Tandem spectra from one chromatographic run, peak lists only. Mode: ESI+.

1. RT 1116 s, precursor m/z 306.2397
strong (>30%): 289.223 304.301 306.244
medium (5-30%): 91.050 92.057 121.072 288.161 290.227
weak (<5%): 95.077 107.045 108.068 109.096 115.057 123.103 135.090 160.107 261.250 266.150

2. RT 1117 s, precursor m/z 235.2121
strong (>30%): 91.047 92.054 95.085 105.070
medium (5-30%): 93.028 96.085 97.096 99.081 107.082 108.057 109.092 113.087 119.065 121.097 131.079 137.095 163.155 165.014

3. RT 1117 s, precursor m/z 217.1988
strong (>30%): 91.048 95.008 95.086 104.054 105.068 107.099 109.098 114.086 115.047 116.061 143.068
medium (5-30%): 118.079 124.032 130.091

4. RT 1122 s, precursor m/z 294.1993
strong (>30%): 91.055 95.081 109.097 120.089 121.096 130.037 155.105 189.148 233.043 234.781 275.194 276.215 277.081 277.220 278.224 279.226 280.211 292.153

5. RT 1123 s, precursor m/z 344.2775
strong (>30%): 95.079 266.245 310.183 327.238
medium (5-30%): 93.064 100.073 105.073 109.102 119.081 121.101 133.098 267.247 268.248 284.262 301.235 309.197 311.180 326.271

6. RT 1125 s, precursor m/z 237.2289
strong (>30%): 91.049 93.066 95.084 96.087 105.062 107.078 109.100 111.073 123.115 135.109
medium (5-30%): 94.059 97.085 99.073 113.096 122.098 125.091 137.134 149.131

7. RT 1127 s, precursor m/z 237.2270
strong (>30%): 93.064 95.079 97.062 109.103 121.102 135.121
medium (5-30%): 94.078 98.100 108.095 111.096 119.086 122.102 123.111 127.115 143.067 149.120 206.163 219.211

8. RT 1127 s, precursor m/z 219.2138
strong (>30%): 91.047 93.062 95.083 105.068 106.079 107.079 108.094 119.084 121.098 149.134
medium (5-30%): 70.950 77.043 92.053 96.881 98.853 109.098
weak (<5%): 121.042

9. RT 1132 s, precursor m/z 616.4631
strong (>30%): 266.252 326.270 344.163
medium (5-30%): 272.254 291.215 294.237 295.240 327.271 329.264 342.268 343.267 344.268 345.172 346.184 348.192 350.230 599.436 616.467

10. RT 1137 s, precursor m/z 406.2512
strong (>30%): 330.202 348.215
medium (5-30%): 120.046 331.205 349.222
weak (<5%): 104.050 106.068 109.096 136.057 150.056 294.199 329.210 350.226 368.233 369.235 370.239 388.268 404.258

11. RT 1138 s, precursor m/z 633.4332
strong (>30%): 366.259 633.432
medium (5-30%): 299.256 363.210 631.413
weak (<5%): 294.235 324.160 344.146 345.153 361.157 361.222 362.157 364.164 364.245 365.232 367.259 596.430 615.418

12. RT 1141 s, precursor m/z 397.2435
strong (>30%): 91.063 98.091 103.054 125.069 126.063 127.049 160.104 262.216 269.219 275.190 340.084 362.263 363.135 364.287 365.260 380.180 381.270 395.263

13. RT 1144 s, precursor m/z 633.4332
strong (>30%): 633.432
medium (5-30%): 336.249 340.283 341.291 364.242 366.261 631.418
weak (<5%): 294.241 325.279 337.253 342.292 343.292 361.152 362.234 363.221 365.236 367.267 630.402

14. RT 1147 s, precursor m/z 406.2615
strong (>30%): 311.211 312.199 329.222 330.209 347.233
medium (5-30%): 106.065 120.043 130.064 132.056 146.060 158.061 174.058 210.190 313.200 331.210 348.236
weak (<5%): 159.067 160.075

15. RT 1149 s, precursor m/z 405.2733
strong (>30%): 146.060 311.211 312.199 329.223 330.210 347.234
medium (5-30%): 106.065 120.043 130.064 132.056 158.061 159.067 174.057 210.193 313.201 331.211 348.236
weak (<5%): 160.076

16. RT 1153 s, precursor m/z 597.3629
strong (>30%): 282.242
medium (5-30%): 254.249 283.244 300.252 357.277
weak (<5%): 95.083 100.073 107.085 109.100 111.097 121.100 123.117 135.118 278.247 301.257 322.233 323.240 358.280

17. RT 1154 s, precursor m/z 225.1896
strong (>30%): 95.082 109.097
medium (5-30%): 91.052 108.087 115.054 119.080 123.116
weak (<5%): 97.096 99.075 103.041 105.075 107.078 111.106 113.098 121.092 126.132 128.045 132.073

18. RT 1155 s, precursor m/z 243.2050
strong (>30%): 95.082 107.083 109.100
medium (5-30%): 91.049 93.062 96.086 97.096 105.066 110.102 123.116 133.100
weak (<5%): 92.054 94.072 95.022 119.088 125.095 147.113 151.139

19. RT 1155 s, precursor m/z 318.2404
strong (>30%): 318.240
medium (5-30%): 91.053 95.081 265.214 266.217 283.220 303.237
weak (<5%): 93.073 98.065 105.042 106.065 109.094 121.109 281.203 301.218 302.118 308.094 316.112

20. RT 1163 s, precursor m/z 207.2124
strong (>30%): 95.082 109.103
medium (5-30%): 91.046 96.084 106.061 123.120 137.148
weak (<5%): 110.097

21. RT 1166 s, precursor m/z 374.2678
strong (>30%): 358.238 359.234
medium (5-30%): 91.051 95.081 103.056 105.066 107.091 109.098 118.065 119.081 120.073 121.100 125.089 340.232 355.253
weak (<5%): 284.125 339.247 341.220

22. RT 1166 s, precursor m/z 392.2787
strong (>30%): 91.050 95.082 105.068 109.098 111.114 119.086
medium (5-30%): 96.085 107.088 108.082 110.099 114.087 121.104 123.117 125.092 135.114 256.226 356.224 374.253

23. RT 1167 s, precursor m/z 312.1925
strong (>30%): 277.215 312.192
medium (5-30%): 105.076 109.100 118.067 134.100 147.112 156.094 251.280 268.287 270.237 271.226 272.230 275.223 279.212 296.237 297.202 310.297

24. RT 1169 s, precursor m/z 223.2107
strong (>30%): 91.051 95.083 97.060 107.084 109.103 121.100
medium (5-30%): 93.069 94.068 96.078 105.065 108.088 111.103 123.116 125.089 126.137 133.106 135.115 206.189

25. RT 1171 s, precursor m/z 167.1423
strong (>30%): 91.096 107.082 121.077
medium (5-30%): 90.888 115.047

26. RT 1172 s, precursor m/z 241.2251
strong (>30%): 91.050 93.066 95.082 97.067 107.085 109.100 111.087 121.100 135.116
medium (5-30%): 96.088 101.058 105.068 108.088 115.075 123.115 125.099 139.111 149.134

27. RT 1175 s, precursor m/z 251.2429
strong (>30%): 95.081 109.101
medium (5-30%): 93.063 96.084 97.072 102.037 107.084 111.088 116.049 121.110 124.112 178.169 251.242
weak (<5%): 56.076 91.049 102.999 103.036 105.069

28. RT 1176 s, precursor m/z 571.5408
strong (>30%): 268.268 269.268
medium (5-30%): 93.066 95.082 97.092 100.074 107.085 109.100 111.099 114.091 121.100 123.115 125.098 128.106 135.116 149.132
weak (<5%): 139.113 163.148

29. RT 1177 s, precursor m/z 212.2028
strong (>30%): 95.082 97.098 121.092
medium (5-30%): 86.059 91.049 92.059 97.050 107.108 110.875 114.102 115.050 115.143 116.073 122.107 126.983 142.120 143.950 168.061

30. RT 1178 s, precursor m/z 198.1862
strong (>30%): 91.057 93.069 97.095 100.078 105.072 111.075 111.119 114.087 115.065 133.079
medium (5-30%): 98.098 125.090

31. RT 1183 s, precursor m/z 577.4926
strong (>30%): 292.225
medium (5-30%): 293.228 308.255
weak (<5%): 269.267 270.267 294.233 309.260

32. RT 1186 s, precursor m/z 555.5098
strong (>30%): 109.101 268.264 270.245
medium (5-30%): 95.082 97.096 107.085 111.112 121.100 123.115 135.115 137.130 253.219 269.266 271.244
weak (<5%): 93.066 110.104 147.116 272.240

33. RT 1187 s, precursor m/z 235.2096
strong (>30%): 93.065 95.080 107.080 121.096
medium (5-30%): 91.048 94.059 96.083 103.073 109.115 110.138 115.049 119.067 123.120 135.111 141.923 148.116 163.147
weak (<5%): 117.038

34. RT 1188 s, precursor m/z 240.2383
strong (>30%): 93.066 95.082 97.071 107.084 109.108 111.105 121.099 135.118
medium (5-30%): 91.050 98.065 105.068 110.105 114.084 115.076 123.110 125.103 126.096 139.129

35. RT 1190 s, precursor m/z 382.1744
strong (>30%): 120.044 380.277
medium (5-30%): 69.922 92.044 96.042 111.056 121.045 270.235 292.219 337.286 344.201 348.186 362.226
weak (<5%): 110.068 114.062 124.116 256.134 369.761

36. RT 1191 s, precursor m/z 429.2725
strong (>30%): 280.228
medium (5-30%): 111.039 268.248 269.261 270.247 281.218 289.210 292.218 321.193 354.242 391.311 394.228 397.150 409.305 410.254 411.256 412.130 413.314

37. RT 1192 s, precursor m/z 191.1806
strong (>30%): 91.052 93.068 105.069 117.074 146.096
medium (5-30%): 103.057 106.065 107.090 112.935 116.061 119.053 133.098 134.102

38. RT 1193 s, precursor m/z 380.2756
strong (>30%): 380.276
medium (5-30%): 110.058 120.043 278.210 292.216 363.264 378.261
weak (<5%): 92.045 96.042 103.050 115.088 121.062 122.068 290.207 335.242 336.186 344.233 364.259

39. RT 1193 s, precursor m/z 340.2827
strong (>30%): 93.061 98.087 105.064 109.100 117.065 119.081 133.044 139.142 158.063 169.050 280.272 292.106 296.286 321.257 323.301 338.232
medium (5-30%): 324.112 324.180

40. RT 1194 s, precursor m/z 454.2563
strong (>30%): 301.182 319.194 336.223
medium (5-30%): 91.050 95.082 107.083 109.097 121.102 283.175 302.185 318.210 320.197 337.225 454.260
weak (<5%): 105.068 221.189 284.171 321.191

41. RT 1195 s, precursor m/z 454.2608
strong (>30%): 301.181 319.194 336.218
medium (5-30%): 91.051 95.082 105.068 107.087 109.101 121.101 283.171 302.185 303.180 318.211 320.192 337.221 454.266
weak (<5%): 119.083 123.113

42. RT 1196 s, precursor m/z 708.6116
strong (>30%): 268.263 286.274
medium (5-30%): 269.267 287.274 289.221 326.202 422.174
weak (<5%): 95.084 97.090 109.098 308.199 423.183 427.210 436.313 437.278 440.225 441.180 463.194

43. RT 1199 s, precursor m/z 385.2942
strong (>30%): 369.218
medium (5-30%): 100.064 341.225 342.219 370.220 383.266
weak (<5%): 96.045 101.069 109.102 110.103 116.103 123.111 267.202 271.764 301.902 333.196 368.298 381.192

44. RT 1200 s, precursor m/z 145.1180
strong (>30%): 112.018 113.026 126.032

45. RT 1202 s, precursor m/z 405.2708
strong (>30%): 132.044 352.228 369.252 370.240 387.262 388.253
medium (5-30%): 120.045 326.247 328.232 342.234 343.264 351.242 353.236 354.236 361.282 371.253 372.256 389.270

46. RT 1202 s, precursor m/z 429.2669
strong (>30%): 427.260 429.269
medium (5-30%): 280.220 292.227 409.257
weak (<5%): 99.023 105.065 126.037 144.094 268.251 294.228 342.246 393.259 410.278 411.238 412.242 412.377 413.319

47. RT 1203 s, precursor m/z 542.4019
strong (>30%): 270.242 271.240 489.356
medium (5-30%): 95.082 107.090 109.098 268.259 272.238 453.336 471.342 472.339 490.359 507.368
weak (<5%): 121.099 132.043 269.248 271.044 389.268

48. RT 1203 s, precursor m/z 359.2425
strong (>30%): 324.196
medium (5-30%): 298.213 315.245 323.210 325.200 341.218
weak (<5%): 105.062 106.069 117.058 129.056 130.070 132.075 267.197 270.243 299.222 316.258 326.203 342.202

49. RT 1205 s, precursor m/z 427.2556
strong (>30%): 427.257
weak (<5%): 105.070 107.103 280.225 287.258 288.246 291.201 383.269 391.280 393.127 394.239 409.257 410.233 411.119 425.104 425.266

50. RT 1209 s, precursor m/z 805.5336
strong (>30%): 414.260 415.264
medium (5-30%): 416.265
weak (<5%): 278.208 351.246 352.218 355.190 383.265 398.272 405.274 414.765 415.033 418.288 427.253 449.246 523.168 539.322 675.773

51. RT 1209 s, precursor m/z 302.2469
strong (>30%): 91.050 105.068 115.052 117.068 285.223
medium (5-30%): 92.055 97.060 100.073 108.086 118.076 119.084 131.082 267.210 286.226 302.250
weak (<5%): 135.105 265.113 266.235

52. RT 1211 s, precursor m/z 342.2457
strong (>30%): 111.043 265.219 266.217 283.224 300.247
medium (5-30%): 99.074 102.052 105.063 107.088 109.099 120.065 130.060 284.256 293.277 296.287 323.269 326.252 340.287

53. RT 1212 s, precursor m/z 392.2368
strong (>30%): 316.190 334.201
medium (5-30%): 298.180 317.195 335.204
weak (<5%): 91.053 95.081 105.066 109.097 119.087 120.041 132.043 146.062 174.056 270.180 299.177 324.199 336.209

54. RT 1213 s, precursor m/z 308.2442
strong (>30%): 291.184 306.238
medium (5-30%): 91.052 92.023 107.059 107.096 108.050 110.051 115.067 120.041 151.104 235.216 255.892 262.256 288.171 289.120 290.132 293.206

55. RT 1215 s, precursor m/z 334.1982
strong (>30%): 91.071 95.080 97.059 98.068 105.061 117.051 135.116 266.174 271.273 276.234 285.261 291.328 299.165 316.200 317.255 318.150 318.251 332.283

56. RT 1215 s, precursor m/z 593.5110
strong (>30%): 307.223 308.250
medium (5-30%): 309.255
weak (<5%): 310.260

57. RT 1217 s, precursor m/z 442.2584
strong (>30%): 442.259
medium (5-30%): 340.191
weak (<5%): 132.044 274.215 299.258 305.206 308.244 341.194 342.190 362.265 440.322

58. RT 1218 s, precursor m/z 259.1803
strong (>30%): 259.180
medium (5-30%): 120.042
weak (<5%): 93.064 95.076 105.060 113.105 119.920 119.986 131.057 134.054 160.070 161.069

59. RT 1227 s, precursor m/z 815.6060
strong (>30%): 427.256
medium (5-30%): 369.274 370.288 387.291 388.296 394.286 405.312 424.316 428.262
weak (<5%): 337.252 338.241 394.185 395.307 406.301 423.287 425.280 442.269 461.219

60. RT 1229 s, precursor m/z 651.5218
strong (>30%): 357.278 358.280 380.277
medium (5-30%): 109.100 339.266 375.290 381.281 649.436
weak (<5%): 95.080 107.081 121.098 301.217 321.262 340.272 359.286 365.243 376.294 382.274

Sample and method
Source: Bacteria (unidentified marine isolate)
MS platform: micrOTOF-Q II
Method: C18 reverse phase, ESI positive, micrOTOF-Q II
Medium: A1 liquid medium
Insecticidal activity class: C
Extract: ethyl acetate
Material: bacterial culture extract
Data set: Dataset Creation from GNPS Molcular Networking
